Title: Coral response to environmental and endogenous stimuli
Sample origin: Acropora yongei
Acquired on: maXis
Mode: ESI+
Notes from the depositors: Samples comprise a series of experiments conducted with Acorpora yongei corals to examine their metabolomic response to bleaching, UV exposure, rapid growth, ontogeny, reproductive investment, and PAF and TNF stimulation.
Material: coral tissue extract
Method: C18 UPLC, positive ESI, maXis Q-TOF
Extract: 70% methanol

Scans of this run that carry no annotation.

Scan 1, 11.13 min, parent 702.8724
701.279, 4
700.652, 4
645.501, 4
645.358, 5
633.468, 4
624.852, 3
608.861, 3
575.422, 4
570.867, 3
566.226, 4
558.406, 4
443.930, 4
432.933, 4
430.914, 13
386.270, 5
373.298, 4
364.932, 4
363.930, 9
362.927, 17
360.906, 4
294.940, 7
289.123, 4
285.009, 4
270.975, 4
265.960, 4
260.953, 4
255.927, 5
227.976, 3
226.951, 100
197.970, 5
178.197, 5
158.964, 9
150.000, 4
135.009, 5
107.968, 6
106.951, 4

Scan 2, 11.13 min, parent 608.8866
606.880, 9
606.385, 8
571.857, 8
551.300, 8
543.134, 10
498.432, 8
485.394, 8
404.908, 8
380.950, 9
368.885, 8
364.290, 12
340.907, 8
336.923, 10
325.132, 8
311.284, 8
301.095, 8
273.269, 10
271.923, 8
270.978, 15
268.939, 23
265.966, 16
261.110, 8
226.955, 11
201.962, 13
200.989, 8
200.954, 100
197.974, 15
181.089, 9
174.955, 9
158.970, 8
146.985, 8
135.004, 10
132.966, 11
129.988, 8
118.967, 11
64.034, 8

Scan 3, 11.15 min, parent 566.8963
565.369, 6
565.324, 5
565.232, 5
564.504, 9
564.277, 5
546.386, 5
457.257, 4
382.229, 4
361.220, 3
360.082, 5
298.930, 7
294.944, 4
289.915, 5
282.281, 7
238.015, 2
231.932, 4
230.936, 9
228.954, 7
227.965, 8
227.958, 5
227.180, 2
226.953, 100
200.954, 11
193.078, 6
162.021, 5
160.966, 5
158.965, 61
150.126, 6
129.988, 6
123.045, 6
90.983, 5

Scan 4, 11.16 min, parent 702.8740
699.673, 4
686.507, 4
675.766, 5
663.447, 6
662.515, 6
637.527, 6
632.377, 5
599.851, 6
556.105, 7
474.859, 7
458.825, 4
436.834, 4
434.880, 4
430.905, 10
420.887, 5
406.953, 5
367.068, 4
363.994, 5
363.928, 4
362.928, 15
355.081, 6
335.250, 4
321.001, 5
319.213, 4
317.892, 4
300.888, 4
299.206, 4
295.937, 4
294.938, 14
265.966, 5
227.962, 5
226.952, 100
200.954, 11
177.089, 5
158.964, 13
150.126, 5

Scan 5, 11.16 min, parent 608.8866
607.307, 7
538.405, 7
525.790, 8
470.852, 8
465.207, 8
453.173, 7
442.300, 10
439.237, 8
400.866, 7
400.826, 9
378.929, 9
337.940, 12
337.034, 7
336.921, 23
332.962, 7
310.919, 11
307.158, 9
291.133, 9
283.259, 9
271.985, 8
270.981, 39
269.967, 8
269.107, 8
266.951, 9
255.119, 14
250.165, 10
249.109, 8
227.955, 11
226.951, 44
200.952, 100
162.046, 8
158.963, 12
151.130, 9
136.080, 10
135.005, 9
129.986, 11

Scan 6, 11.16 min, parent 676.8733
645.405, 15
611.340, 12
585.563, 10
543.960, 14
541.902, 14
540.878, 11
513.974, 12
497.333, 14
481.181, 11
476.938, 13
472.901, 36
470.934, 15
469.919, 25
406.959, 11
405.898, 14
405.133, 11
404.914, 100
401.929, 16
371.263, 10
368.133, 14
362.925, 12
353.103, 11
337.959, 10
337.919, 13
336.924, 87
294.928, 13
270.975, 40
268.946, 12
267.979, 10
266.962, 12
265.958, 22
234.927, 15
226.950, 35
200.952, 50
158.969, 23
151.033, 11

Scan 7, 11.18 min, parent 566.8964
565.373, 5
565.337, 5
565.272, 5
532.881, 7
502.822, 5
496.319, 6
466.349, 7
458.816, 5
457.240, 5
451.221, 5
439.212, 5
413.268, 6
373.067, 5
366.900, 5
363.181, 7
362.932, 4
312.313, 6
301.164, 6
298.909, 5
295.938, 6
295.095, 7
294.931, 6
285.305, 5
261.921, 5
244.964, 6
234.927, 5
233.100, 7
228.971, 5
226.952, 100
216.926, 5
179.064, 5
159.965, 5
158.965, 27
132.989, 6
129.986, 5
90.981, 13

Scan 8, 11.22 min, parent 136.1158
136.114, 35
134.096, 23
132.084, 3
127.907, 4
124.096, 3
123.863, 3
123.103, 3
122.093, 14
121.999, 4
121.089, 100
120.083, 41
119.069, 5
118.064, 3
115.056, 5
108.082, 3
108.042, 3
107.073, 6
106.067, 26
105.060, 6
104.056, 4
94.065, 4
92.080, 4
92.053, 3
91.056, 10

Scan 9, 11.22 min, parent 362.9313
349.180, 11
344.241, 13
326.695, 9
324.053, 16
305.152, 7
293.178, 11
233.058, 11
232.055, 18
230.061, 57
226.950, 25
221.082, 16
209.107, 20
179.143, 27
176.153, 22
162.049, 17
158.966, 100
151.108, 12
139.112, 12
104.970, 18
90.979, 19

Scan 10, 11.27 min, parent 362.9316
362.928, 20
349.107, 30
345.243, 26
305.219, 26
269.310, 25
247.194, 39
240.060, 33
236.875, 33
230.062, 27
227.977, 26
226.955, 75
214.049, 41
209.016, 28
179.145, 30
164.922, 16
161.025, 11
159.971, 17
158.966, 100
150.127, 29
124.083, 21
111.063, 23
107.091, 25
90.976, 54

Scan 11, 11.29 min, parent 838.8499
835.709, 8
718.650, 9
679.433, 11
659.797, 8
658.744, 11
648.578, 10
566.880, 15
544.865, 10
523.938, 11
505.862, 11
501.146, 9
500.986, 8
498.911, 20
432.915, 16
431.932, 9
430.914, 71
428.011, 13
415.282, 8
375.253, 10
364.943, 10
363.930, 11
362.928, 80
352.894, 10
336.928, 11
325.322, 13
325.053, 11
298.023, 10
294.943, 20
230.997, 9
227.951, 8
226.951, 100
219.917, 13
200.955, 14
184.071, 12
158.963, 20
135.005, 11

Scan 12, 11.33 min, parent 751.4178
747.460, 12
713.373, 15
712.382, 28
711.379, 47
710.946, 11
710.377, 100
709.379, 96
692.794, 11
689.581, 11
688.803, 12
681.905, 12
651.862, 14
650.851, 12
598.857, 11
582.274, 14
439.221, 12
430.948, 16
422.941, 11
421.890, 13
420.918, 14
410.877, 11
408.895, 19
394.860, 11
336.928, 24
330.255, 13
314.156, 17
281.159, 12
269.993, 14
265.973, 13
239.969, 11
226.951, 36
223.107, 14
216.929, 11
200.954, 23
184.071, 13
158.964, 12
